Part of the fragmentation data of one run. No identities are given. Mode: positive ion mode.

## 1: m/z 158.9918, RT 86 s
145.075 / 1000 | 146.083 / 448 | 146.108 / 127 | 113.022 / 107 | 98.971 / 103 | 119.054 / 103 | 115.076 / 87 | 122.994 / 87 | 98.893 / 85 | 131.061 / 77 | 134.041 / 69 | 113.963 / 59 | 147.087 / 55 | 152.937 / 53 | 148.979 / 44

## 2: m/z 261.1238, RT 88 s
98.973 / 1000 | 140.004 / 195 | 158.991 / 178 | 202.003 / 124 | 101.009 / 113 | 129.048 / 103 | 213.046 / 103 | 145.097 / 101 | 117.042 / 99 | 131.064 / 99 | 109.074 / 97 | 169.076 / 97 | 141.997 / 95 | 177.995 / 95 | 112.136 / 92 | 139.954 / 92 | 176.027 / 92 | 239.059 / 92 | 159.016 / 88 | 159.092 / 88 | 221.138 / 88 | 157.962 / 86 | 213.026 / 86 | 259.095 / 86 | 145.025 / 84 | 133.075 / 82 | 149.054 / 80 | 131.972 / 78

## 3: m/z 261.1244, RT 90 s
98.974 / 1000 | 116.987 / 286 | 99.975 / 181 | 146.949 / 124 | 112.987 / 121 | 158.015 / 121 | 158.994 / 121 | 101.094 / 119 | 179.106 / 119 | 191.046 / 117 | 161.067 / 115 | 167.050 / 111 | 221.035 / 111 | 141.051 / 109 | 161.042 / 107 | 170.001 / 107 | 114.073 / 105 | 146.066 / 105 | 178.006 / 105 | 128.899 / 101 | 177.052 / 101 | 225.785 / 101 | 229.077 / 101 | 121.028 / 99 | 140.004 / 99 | 132.963 / 97 | 141.117 / 95 | 145.006 / 95

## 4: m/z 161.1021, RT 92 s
145.075 / 1000 | 146.083 / 844 | 132.066 / 173 | 147.090 / 167 | 97.000 / 131 | 131.053 / 118 | 140.053 / 116 | 119.062 / 111 | 131.078 / 109 | 138.973 / 107 | 156.992 / 101 | 124.960 / 99 | 146.018 / 96 | 97.993 / 88 | 104.998 / 88 | 134.077 / 83 | 116.004 / 75 | 99.950 / 73 | 112.990 / 73 | 143.004 / 56 | 98.956 / 54 | 134.133 / 47

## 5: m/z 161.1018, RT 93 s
145.076 / 1000 | 146.083 / 646 | 131.058 / 198 | 146.035 / 148 | 147.086 / 133 | 132.067 / 126 | 132.095 / 121 | 98.973 / 116 | 119.056 / 116 | 126.048 / 116 | 96.992 / 114 | 104.045 / 114 | 133.087 / 114 | 120.063 / 109 | 102.997 / 102 | 79.027 / 94 | 98.001 / 90 | 104.994 / 77 | 86.867 / 70 | 101.058 / 68 | 144.076 / 65 | 133.016 / 63 | 154.906 / 61

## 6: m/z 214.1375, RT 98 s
132.957 / 1000 | 142.954 / 585 | 114.946 / 241 | 173.959 / 211 | 131.950 / 176 | 191.969 / 174 | 155.979 / 156 | 158.936 / 148 | 150.967 / 140 | 155.950 / 123 | 195.033 / 115 | 100.949 / 101 | 174.960 / 101 | 140.956 / 99 | 180.042 / 99 | 102.985 / 97 | 148.087 / 97 | 111.991 / 95 | 119.085 / 95 | 133.965 / 93 | 209.068 / 93 | 129.956 / 89 | 149.965 / 89 | 116.926 / 85 | 171.091 / 85 | 184.010 / 85 | 139.015 / 83 | 179.000 / 83

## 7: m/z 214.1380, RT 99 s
132.959 / 1000 | 142.953 / 534 | 114.948 / 324 | 150.972 / 310 | 117.070 / 239 | 149.961 / 200 | 130.961 / 193 | 131.948 / 181 | 111.083 / 156 | 125.051 / 149 | 131.972 / 149 | 124.082 / 146 | 155.973 / 134 | 156.104 / 134 | 151.969 / 132 | 173.961 / 132 | 191.976 / 127 | 112.085 / 124 | 159.955 / 122 | 132.068 / 117 | 137.094 / 117 | 47.028 / 112 | 70.998 / 112 | 75.875 / 112 | 90.949 / 112 | 95.053 / 110 | 125.098 / 110 | 211.008 / 107

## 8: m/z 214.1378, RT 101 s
132.958 / 1000 | 114.947 / 416 | 131.945 / 178 | 142.951 / 163 | 129.057 / 110 | 149.957 / 100 | 103.992 / 99 | 95.053 / 95 | 161.019 / 95 | 168.988 / 95 | 108.993 / 86 | 132.068 / 84 | 136.925 / 82 | 139.076 / 81 | 155.976 / 81 | 137.060 / 79 | 157.009 / 77 | 187.065 / 77 | 91.865 / 76 | 191.986 / 76 | 133.961 / 74 | 155.947 / 74 | 111.989 / 72 | 121.929 / 72 | 173.963 / 71 | 129.980 / 69 | 171.099 / 69 | 115.963 / 67

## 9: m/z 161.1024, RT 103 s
145.075 / 1000 | 132.068 / 529 | 146.084 / 426 | 146.023 / 114 | 104.993 / 109 | 105.054 / 103 | 139.001 / 97 | 131.061 / 93 | 147.087 / 93 | 119.060 / 91 | 88.972 / 89 | 95.084 / 89 | 97.062 / 89 | 114.016 / 89 | 97.990 / 83 | 108.993 / 81 | 98.975 / 74 | 102.048 / 74 | 133.075 / 72 | 135.012 / 70 | 119.028 / 64

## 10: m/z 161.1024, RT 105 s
145.077 / 1000 | 132.067 / 805 | 146.082 / 381 | 131.060 / 317 | 102.997 / 162 | 144.967 / 126 | 127.009 / 122 | 147.090 / 122 | 120.063 / 118 | 119.057 / 114 | 48.012 / 108 | 108.036 / 106 | 73.014 / 104 | 144.886 / 104 | 124.989 / 101 | 92.045 / 99 | 133.073 / 99 | 143.044 / 93 | 132.990 / 89 | 97.062 / 83 | 125.060 / 81 | 103.051 / 77 | 116.987 / 75 | 132.116 / 75 | 110.977 / 73 | 155.035 / 72 | 156.086 / 72 | 98.973 / 70

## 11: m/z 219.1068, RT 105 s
173.108 / 1000 | 132.065 / 301 | 98.973 / 241 | 201.104 / 225 | 131.059 / 216 | 157.074 / 120 | 159.094 / 117 | 174.108 / 106 | 97.066 / 102 | 126.063 / 96 | 96.943 / 94 | 115.037 / 87 | 195.036 / 85 | 141.122 / 82 | 99.978 / 79 | 141.065 / 78 | 185.090 / 78 | 162.038 / 76 | 145.960 / 75 | 162.000 / 75 | 114.116 / 73 | 114.973 / 72 | 198.209 / 70 | 202.103 / 70 | 173.160 / 69 | 140.082 / 67 | 147.087 / 67 | 175.060 / 66

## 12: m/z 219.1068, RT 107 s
173.107 / 1000 | 201.103 / 401 | 132.068 / 346 | 131.060 / 182 | 145.076 / 131 | 158.083 / 114 | 98.974 / 112 | 174.108 / 98 | 159.094 / 65 | 202.105 / 45

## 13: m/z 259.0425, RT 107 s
98.973 / 1000 | 158.997 / 450 | 132.956 / 276 | 116.988 / 245 | 177.006 / 227 | 155.974 / 220 | 180.974 / 174 | 239.158 / 149 | 156.965 / 142 | 99.980 / 135 | 160.044 / 135 | 199.123 / 132 | 162.978 / 127 | 172.959 / 127 | 135.833 / 122 | 187.089 / 122 | 197.018 / 122 | 171.071 / 120 | 219.106 / 120 | 181.936 / 117 | 200.026 / 117 | 141.971 / 115 | 142.977 / 115 | 155.005 / 115 | 142.954 / 112 | 173.103 / 112 | 173.965 / 112 | 183.032 / 110

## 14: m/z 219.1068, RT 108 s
173.108 / 1000 | 201.103 / 487 | 132.067 / 366 | 131.061 / 325 | 145.075 / 156 | 174.109 / 126 | 159.092 / 104 | 98.973 / 83 | 158.084 / 74 | 202.105 / 66 | 157.073 / 43

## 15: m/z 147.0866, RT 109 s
132.067 / 1000 | 131.059 / 261 | 119.052 / 109 | 133.068 / 99 | 130.071 / 96 | 131.082 / 86

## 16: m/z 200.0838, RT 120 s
98.973 / 1000 | 126.965 / 323 | 116.984 / 175 | 143.023 / 110 | 111.976 / 108 | 123.081 / 106 | 128.960 / 102 | 119.082 / 100 | 124.989 / 100 | 135.059 / 100 | 194.889 / 100 | 60.054 / 98 | 69.071 / 98 | 111.080 / 98 | 193.058 / 98 | 91.055 / 96 | 119.098 / 96 | 154.142 / 96 | 102.093 / 94 | 118.963 / 94 | 112.988 / 90 | 152.968 / 90 | 153.085 / 88 | 171.037 / 88 | 184.039 / 88 | 134.956 / 86 | 169.107 / 86 | 139.964 / 84

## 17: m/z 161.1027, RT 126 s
145.077 / 1000 | 146.083 / 474 | 161.106 / 363 | 132.072 / 227 | 119.061 / 217 | 133.074 / 150 | 155.042 / 144 | 91.051 / 142 | 109.058 / 134 | 137.027 / 131 | 131.055 / 126 | 147.092 / 119 | 144.088 / 116 | 112.986 / 108 | 116.989 / 103 | 55.002 / 88 | 146.846 / 64

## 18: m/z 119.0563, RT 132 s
119.059 / 1000 | 92.048 / 295 | 102.037 / 126 | 117.040 / 89 | 70.948 / 85

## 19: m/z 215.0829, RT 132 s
132.958 / 1000 | 142.954 / 481 | 114.946 / 362 | 123.080 / 246 | 134.954 / 196 | 150.971 / 172 | 149.963 / 166 | 191.971 / 166 | 172.111 / 142 | 91.052 / 125 | 135.072 / 123 | 130.978 / 119 | 133.963 / 119 | 127.039 / 116 | 98.971 / 114 | 145.073 / 114 | 140.956 / 110 | 108.088 / 108 | 158.098 / 108 | 158.937 / 108 | 116.922 / 106 | 197.896 / 106 | 129.030 / 103 | 155.970 / 103 | 158.030 / 103 | 167.972 / 103 | 213.087 / 101 | 53.930 / 99

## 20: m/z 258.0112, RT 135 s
98.972 / 1000 | 133.079 / 301 | 132.957 / 289 | 114.947 / 273 | 142.952 / 202 | 201.040 / 188 | 173.963 / 182 | 155.974 / 175 | 116.983 / 139 | 184.077 / 139 | 141.947 / 130 | 99.975 / 126 | 151.972 / 126 | 191.041 / 126 | 189.056 / 123 | 131.944 / 121 | 205.932 / 121 | 61.978 / 119 | 145.075 / 119 | 131.035 / 117 | 137.071 / 117 | 178.917 / 117 | 165.021 / 114 | 131.057 / 112 | 156.980 / 110 | 160.948 / 110 | 132.068 / 108 | 183.029 / 108

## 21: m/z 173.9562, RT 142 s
132.068 / 1000 | 158.083 / 462 | 131.058 / 401 | 157.074 / 322 | 145.074 / 311 | 133.072 / 243 | 128.054 / 148 | 119.063 / 140 | 98.970 / 135 | 116.982 / 135 | 147.084 / 135 | 146.088 / 132 | 103.848 / 124 | 160.079 / 124 | 147.015 / 119 | 151.013 / 116 | 168.067 / 116 | 89.941 / 113 | 137.064 / 113 | 132.951 / 106 | 152.969 / 100 | 66.984 / 90 | 138.957 / 90 | 137.090 / 87 | 149.011 / 84 | 159.913 / 66 | 56.918 / 61 | 143.061 / 61

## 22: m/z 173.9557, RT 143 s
132.068 / 1000 | 131.062 / 474 | 157.075 / 315 | 145.073 / 287 | 133.078 / 237 | 158.087 / 204 | 159.083 / 194 | 119.078 / 176 | 137.060 / 149 | 103.051 / 134 | 151.013 / 134 | 132.958 / 128 | 119.050 / 126 | 140.999 / 123 | 140.966 / 121 | 113.060 / 113 | 123.027 / 113 | 143.056 / 113 | 172.105 / 113 | 92.936 / 111 | 156.062 / 108 | 98.974 / 106 | 104.065 / 98 | 139.076 / 98 | 112.113 / 96 | 125.992 / 96 | 155.059 / 96 | 138.964 / 93

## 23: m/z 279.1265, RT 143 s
147.092 / 1000 | 132.065 / 112 | 160.986 / 102 | 98.974 / 75 | 148.095 / 58 | 262.104 / 58 | 134.958 / 52 | 219.094 / 51 | 123.074 / 49 | 202.004 / 49 | 214.987 / 48 | 149.103 / 46 | 225.113 / 46 | 138.084 / 45 | 149.018 / 45 | 195.995 / 45 | 239.133 / 43 | 134.096 / 43 | 167.974 / 43 | 195.008 / 42 | 126.090 / 40 | 133.041 / 40 | 176.001 / 40 | 183.091 / 40 | 196.017 / 40

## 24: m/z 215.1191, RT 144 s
132.957 / 1000 | 142.957 / 595 | 114.945 / 354 | 149.960 / 354 | 150.968 / 266 | 100.945 / 230 | 90.947 / 208 | 155.978 / 208 | 111.986 / 186 | 173.976 / 148 | 158.048 / 136 | 131.950 / 134 | 124.117 / 130 | 133.957 / 121 | 98.972 / 114 | 143.961 / 107 | 116.933 / 105 | 125.064 / 105 | 154.903 / 105 | 123.087 / 101 | 133.967 / 101 | 179.109 / 101 | 148.094 / 98 | 174.983 / 98 | 199.126 / 96 | 147.969 / 94 | 159.092 / 92 | 172.107 / 92

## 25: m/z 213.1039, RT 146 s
132.957 / 1000 | 142.955 / 325 | 114.945 / 301 | 131.950 / 191 | 90.946 / 179 | 150.969 / 179 | 158.939 / 151 | 138.130 / 146 | 141.089 / 139 | 197.052 / 139 | 89.940 / 129 | 207.034 / 129 | 104.049 / 127 | 155.067 / 127 | 137.092 / 125 | 154.980 / 125 | 176.027 / 125 | 196.168 / 125 | 55.041 / 122 | 94.040 / 122 | 182.091 / 122 | 195.019 / 120 | 155.974 / 118 | 99.010 / 115 | 123.085 / 115 | 158.070 / 115 | 189.978 / 115 | 148.974 / 113

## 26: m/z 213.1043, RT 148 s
132.956 / 1000 | 142.952 / 289 | 114.946 / 273 | 150.972 / 237 | 158.938 / 234 | 105.033 / 167 | 95.099 / 161 | 131.946 / 151 | 101.078 / 146 | 111.081 / 146 | 102.868 / 143 | 116.924 / 141 | 115.042 / 138 | 108.960 / 135 | 113.022 / 135 | 191.971 / 135 | 112.043 / 133 | 148.981 / 133 | 186.128 / 133 | 149.020 / 128 | 100.942 / 125 | 53.964 / 122 | 108.079 / 117 | 143.959 / 115 | 170.086 / 115 | 176.014 / 115 | 173.962 / 112 | 121.002 / 109

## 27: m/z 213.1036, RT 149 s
132.957 / 1000 | 142.957 / 552 | 114.947 / 316 | 150.968 / 268 | 131.949 / 254 | 158.936 / 206 | 149.028 / 178 | 116.925 / 173 | 115.950 / 148 | 154.053 / 134 | 163.898 / 134 | 143.953 / 132 | 189.970 / 129 | 130.962 / 127 | 124.987 / 125 | 135.078 / 125 | 112.990 / 120 | 132.981 / 120 | 173.961 / 120 | 107.063 / 118 | 172.094 / 118 | 161.027 / 115 | 183.037 / 115 | 95.080 / 113 | 167.969 / 113 | 133.955 / 111 | 179.109 / 111 | 96.081 / 104

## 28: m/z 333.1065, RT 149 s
149.022 / 1000 | 167.028 / 441 | 145.015 / 427 | 275.111 / 414 | 229.093 / 259 | 319.280 / 255 | 140.985 / 250 | 103.035 / 245 | 139.003 / 227 | 159.989 / 227 | 170.004 / 227 | 182.989 / 227 | 128.965 / 223 | 206.003 / 223 | 277.995 / 218 | 270.124 / 214 | 183.107 / 209 | 130.003 / 204 | 195.091 / 204 | 207.049 / 204 | 221.955 / 204 | 248.043 / 204 | 269.157 / 204 | 123.083 / 200 | 127.007 / 200 | 184.012 / 200 | 225.038 / 200 | 193.083 / 195

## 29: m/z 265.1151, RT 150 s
163.071 / 1000 | 203.105 / 478 | 217.134 / 198 | 247.112 / 193 | 160.994 / 183 | 221.114 / 179 | 222.990 / 166 | 246.115 / 139 | 167.051 / 131 | 185.998 / 119 | 123.938 / 114 | 170.068 / 112 | 192.945 / 110 | 122.096 / 108 | 145.104 / 108 | 147.093 / 108 | 153.053 / 108 | 177.050 / 108 | 98.976 / 106 | 155.040 / 106 | 141.015 / 104 | 241.007 / 104 | 205.036 / 102 | 137.062 / 100 | 166.950 / 100 | 187.106 / 100 | 191.049 / 100 | 222.115 / 100

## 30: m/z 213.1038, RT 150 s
132.959 / 1000 | 142.954 / 681 | 150.971 / 307 | 114.945 / 225 | 196.131 / 171 | 116.031 / 163 | 131.949 / 149 | 107.044 / 141 | 123.080 / 141 | 134.988 / 141 | 108.952 / 136 | 133.970 / 136 | 172.107 / 136 | 129.974 / 134 | 168.103 / 134 | 151.005 / 129 | 167.974 / 126 | 130.964 / 124 | 197.119 / 124 | 206.969 / 124 | 139.006 / 121 | 158.065 / 114 | 112.961 / 111 | 140.969 / 109 | 149.962 / 109 | 90.940 / 106 | 125.051 / 106 | 165.021 / 106

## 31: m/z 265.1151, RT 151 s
163.072 / 1000 | 203.105 / 369 | 221.116 / 284 | 145.007 / 253 | 247.112 / 223 | 164.075 / 193 | 105.037 / 190 | 199.005 / 187 | 217.136 / 168 | 169.017 / 165 | 163.011 / 162 | 206.040 / 154 | 218.953 / 154 | 223.989 / 154 | 100.990 / 149 | 223.026 / 149 | 109.101 / 146 | 98.972 / 143 | 214.920 / 143 | 50.935 / 141 | 141.117 / 141 | 204.986 / 138 | 205.036 / 138 | 133.020 / 135 | 243.036 / 132 | 122.059 / 130 | 123.115 / 130 | 163.970 / 130

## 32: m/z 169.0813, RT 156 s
123.080 / 1000 | 109.063 / 291 | 103.047 / 131 | 122.072 / 129 | 121.065 / 121 | 162.103 / 121 | 154.911 / 118 | 94.037 / 110 | 98.060 / 110 | 134.082 / 105 | 107.067 / 94 | 122.103 / 81 | 126.969 / 71 | 167.068 / 63 | 124.085 / 58

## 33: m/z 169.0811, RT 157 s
123.079 / 1000 | 109.064 / 346 | 107.054 / 163 | 55.053 / 104 | 124.087 / 104 | 96.042 / 81 | 108.055 / 81 | 106.077 / 76 | 128.060 / 76 | 105.067 / 75 | 157.019 / 70 | 91.051 / 68 | 108.962 / 65 | 100.971 / 61 | 100.957 / 57 | 103.066 / 56 | 111.098 / 56 | 160.047 / 56 | 95.078 / 54 | 144.999 / 54 | 95.045 / 43 | 128.978 / 42

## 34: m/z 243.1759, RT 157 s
102.089 / 1000 | 98.972 / 913 | 201.138 / 519 | 146.976 / 514 | 116.992 / 372 | 121.070 / 350 | 142.999 / 350 | 119.065 / 339 | 116.924 / 323 | 109.068 / 317 | 173.081 / 312 | 127.054 / 301 | 151.082 / 301 | 126.072 / 295 | 206.963 / 295 | 101.060 / 290 | 163.013 / 290 | 166.944 / 290 | 191.974 / 290 | 203.113 / 290 | 215.095 / 290 | 197.110 / 284 | 145.037 / 279 | 216.160 / 279 | 167.081 / 273 | 194.156 / 273 | 194.844 / 273 | 213.069 / 273

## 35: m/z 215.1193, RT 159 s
132.957 / 1000 | 142.953 / 692 | 131.949 / 301 | 150.968 / 265 | 114.947 / 220 | 149.963 / 170 | 158.935 / 156 | 191.970 / 156 | 98.975 / 141 | 135.079 / 115 | 96.037 / 113 | 158.105 / 98 | 60.971 / 97 | 157.925 / 97 | 132.065 / 93 | 171.102 / 93 | 120.958 / 91 | 133.956 / 91 | 137.092 / 88 | 159.936 / 88 | 173.956 / 88 | 115.948 / 86 | 143.051 / 86 | 161.082 / 86 | 137.025 / 84 | 201.120 / 84 | 113.967 / 82 | 116.926 / 82

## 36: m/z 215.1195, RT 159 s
132.958 / 1000 | 114.947 / 415 | 142.955 / 372 | 150.969 / 191 | 131.949 / 152 | 132.837 / 109 | 190.917 / 78 | 196.173 / 74 | 98.972 / 72 | 123.066 / 72 | 152.893 / 72 | 140.955 / 70 | 184.096 / 70 | 125.056 / 68 | 112.996 / 66 | 133.088 / 66 | 91.051 / 65 | 171.078 / 65 | 131.970 / 64 | 155.986 / 64 | 115.950 / 62 | 116.927 / 62 | 151.010 / 62 | 169.074 / 62 | 169.043 / 61 | 183.091 / 61 | 117.040 / 60 | 186.090 / 60

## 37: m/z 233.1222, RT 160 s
187.122 / 1000 | 215.117 / 770 | 131.058 / 380 | 233.124 / 351 | 173.109 / 325 | 132.069 / 310 | 142.951 / 215 | 116.924 / 210 | 131.950 / 171 | 216.120 / 167 | 132.955 / 165 | 119.056 / 156 | 114.949 / 122 | 150.005 / 121 | 144.078 / 115 | 173.986 / 115 | 115.074 / 113 | 145.076 / 113 | 134.110 / 108 | 171.094 / 108 | 104.045 / 104 | 157.064 / 102 | 152.112 / 100 | 149.956 / 98 | 172.102 / 98 | 174.014 / 96 | 188.128 / 96 | 132.984 / 95

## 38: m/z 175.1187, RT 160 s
132.067 / 1000 | 175.122 / 743 | 131.061 / 674 | 173.106 / 326 | 98.974 / 302 | 129.044 / 259 | 157.075 / 257 | 133.075 / 220 | 145.078 / 175 | 104.045 / 169 | 158.078 / 153 | 146.078 / 151 | 138.935 / 108 | 52.062 / 104 | 116.969 / 104 | 127.034 / 104 | 120.091 / 102 | 142.958 / 96 | 128.074 / 94 | 159.092 / 92 | 120.046 / 90 | 119.059 / 88 | 130.042 / 88 | 128.985 / 86 | 140.011 / 86 | 149.003 / 86 | 159.029 / 86 | 126.967 / 84

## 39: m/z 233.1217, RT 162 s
215.120 / 1000 | 187.123 / 968 | 132.068 / 889 | 131.060 / 468 | 145.075 / 370 | 173.110 / 245 | 188.125 / 219 | 216.122 / 200 | 132.959 / 174 | 98.976 / 115 | 159.097 / 110 | 119.058 / 103 | 146.078 / 99 | 142.956 / 90 | 172.097 / 89 | 133.072 / 80 | 213.103 / 65 | 216.095 / 64 | 157.084 / 63 | 130.998 / 61 | 173.045 / 61 | 190.129 / 60 | 130.965 / 59 | 197.115 / 58 | 172.063 / 57 | 132.034 / 56 | 70.932 / 55 | 132.979 / 55

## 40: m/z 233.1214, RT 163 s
187.125 / 1000 | 132.068 / 938 | 139.077 / 324 | 141.056 / 324 | 145.077 / 241 | 132.956 / 236 | 131.059 / 216 | 215.123 / 216 | 131.954 / 206 | 158.081 / 199 | 123.078 / 168 | 133.074 / 156 | 188.132 / 154 | 159.125 / 152 | 158.929 / 120 | 142.952 / 118 | 146.086 / 116 | 216.123 / 111 | 157.079 / 106 | 140.004 / 104 | 109.018 / 98 | 129.030 / 98 | 139.001 / 98 | 173.952 / 98 | 218.127 / 98 | 172.105 / 97 | 129.048 / 95 | 97.063 / 91

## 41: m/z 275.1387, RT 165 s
132.958 / 1000 | 142.953 / 583 | 229.134 / 477 | 149.968 / 356 | 213.139 / 314 | 217.134 / 314 | 98.972 / 308 | 131.952 / 298 | 256.142 / 298 | 179.109 / 253 | 255.144 / 253 | 150.968 / 237 | 259.141 / 234 | 228.059 / 205 | 97.063 / 199 | 169.087 / 199 | 191.971 / 195 | 168.015 / 192 | 173.955 / 192 | 204.084 / 186 | 235.143 / 186 | 158.043 / 183 | 197.105 / 179 | 145.068 / 176 | 192.106 / 176 | 185.047 / 173 | 192.981 / 173 | 129.976 / 170

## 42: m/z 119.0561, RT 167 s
119.060 / 1000 | 93.053 / 139 | 92.046 / 117 | 61.896 / 67 | 102.030 / 65

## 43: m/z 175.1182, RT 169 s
132.068 / 1000 | 131.060 / 411 | 145.076 / 159 | 133.071 / 147 | 119.060 / 55

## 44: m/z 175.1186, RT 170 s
132.069 / 1000 | 131.060 / 327 | 145.076 / 145 | 133.071 / 93 | 119.060 / 62

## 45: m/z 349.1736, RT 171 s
175.123 / 1000 | 347.135 / 264 | 171.037 / 184 | 138.044 / 179 | 231.088 / 171 | 153.082 / 168 | 260.180 / 168 | 174.096 / 157 | 207.092 / 152 | 112.109 / 149 | 145.020 / 149 | 259.081 / 149 | 286.134 / 149 | 172.097 / 147 | 347.175 / 147 | 136.074 / 144 | 167.045 / 144 | 197.105 / 141 | 119.056 / 139 | 205.113 / 139 | 209.056 / 139 | 289.158 / 139 | 140.994 / 136 | 209.111 / 136 | 219.094 / 136 | 227.063 / 136 | 291.114 / 136 | 142.015 / 133

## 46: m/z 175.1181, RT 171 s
132.068 / 1000 | 131.059 / 274 | 145.076 / 115 | 119.058 / 88 | 133.072 / 84

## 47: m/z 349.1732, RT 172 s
115.005 / 1000 | 271.079 / 718 | 98.973 / 597 | 264.166 / 476 | 151.005 / 468 | 132.082 / 452 | 183.057 / 444 | 182.008 / 435 | 185.059 / 435 | 189.015 / 427 | 206.997 / 427 | 179.029 / 419 | 204.098 / 419 | 150.988 / 411 | 191.065 / 411 | 231.085 / 411 | 245.071 / 411 | 111.113 / 403 | 183.029 / 395 | 288.038 / 395 | 192.064 / 387 | 251.072 / 387 | 110.092 / 379 | 176.138 / 379 | 208.100 / 379 | 241.142 / 379 | 277.121 / 379 | 151.069 / 371

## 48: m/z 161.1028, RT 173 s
145.075 / 1000 | 119.060 / 292 | 132.070 / 285 | 146.081 / 278 | 98.975 / 245 | 118.052 / 185 | 151.064 / 177 | 131.056 / 175 | 145.106 / 151 | 133.074 / 139 | 110.970 / 122 | 90.050 / 115 | 92.089 / 113 | 121.041 / 113 | 147.041 / 113 | 157.057 / 113 | 52.012 / 110 | 93.070 / 103 | 97.968 / 103 | 135.048 / 103 | 88.042 / 98 | 147.094 / 98 | 118.073 / 91 | 157.017 / 91 | 98.047 / 89 | 123.078 / 86 | 151.035 / 70

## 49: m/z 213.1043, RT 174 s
132.957 / 1000 | 142.955 / 660 | 114.944 / 325 | 150.971 / 313 | 130.965 / 187 | 112.952 / 181 | 149.960 / 156 | 137.097 / 152 | 116.925 / 128 | 141.041 / 123 | 136.890 / 113 | 97.088 / 111 | 121.105 / 111 | 139.072 / 111 | 102.892 / 109 | 107.085 / 109 | 158.934 / 109 | 166.986 / 109 | 111.078 / 105 | 144.052 / 105 | 156.109 / 103 | 173.958 / 103 | 148.972 / 101 | 143.060 / 99 | 155.002 / 99 | 165.051 / 99 | 145.075 / 97 | 172.097 / 97

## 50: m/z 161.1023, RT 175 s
145.075 / 1000 | 146.082 / 269 | 119.061 / 173 | 132.066 / 169 | 93.068 / 112 | 134.096 / 109 | 145.011 / 98 | 140.963 / 94 | 108.077 / 91 | 130.012 / 91 | 147.090 / 89 | 135.044 / 84 | 109.861 / 82 | 131.057 / 82 | 123.038 / 78 | 155.042 / 75 | 91.040 / 73 | 118.052 / 73 | 112.990 / 71 | 141.020 / 71 | 130.035 / 68 | 139.981 / 68 | 148.131 / 66 | 141.103 / 64 | 151.042 / 62 | 143.056 / 59 | 113.965 / 57 | 98.972 / 53

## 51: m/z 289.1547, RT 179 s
98.977 / 1000 | 119.059 / 818 | 189.037 / 737 | 217.106 / 700 | 163.123 / 546 | 195.044 / 536 | 245.165 / 536 | 261.150 / 536 | 119.102 / 509 | 145.022 / 491 | 167.140 / 491 | 243.176 / 491 | 146.093 / 482 | 111.086 / 473 | 209.083 / 473 | 226.165 / 473 | 157.072 / 463 | 168.103 / 463 | 123.120 / 454 | 192.109 / 454 | 119.020 / 445 | 144.956 / 445 | 177.058 / 445 | 287.141 / 445 | 119.854 / 436 | 125.023 / 436 | 145.078 / 436 | 101.067 / 427

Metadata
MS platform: impact
Sample: extract: aerosol headspace collection; material: sea spray aerosol; method: injection 10 uL
Data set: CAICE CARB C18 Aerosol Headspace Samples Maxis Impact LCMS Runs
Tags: CAICE
MassIVE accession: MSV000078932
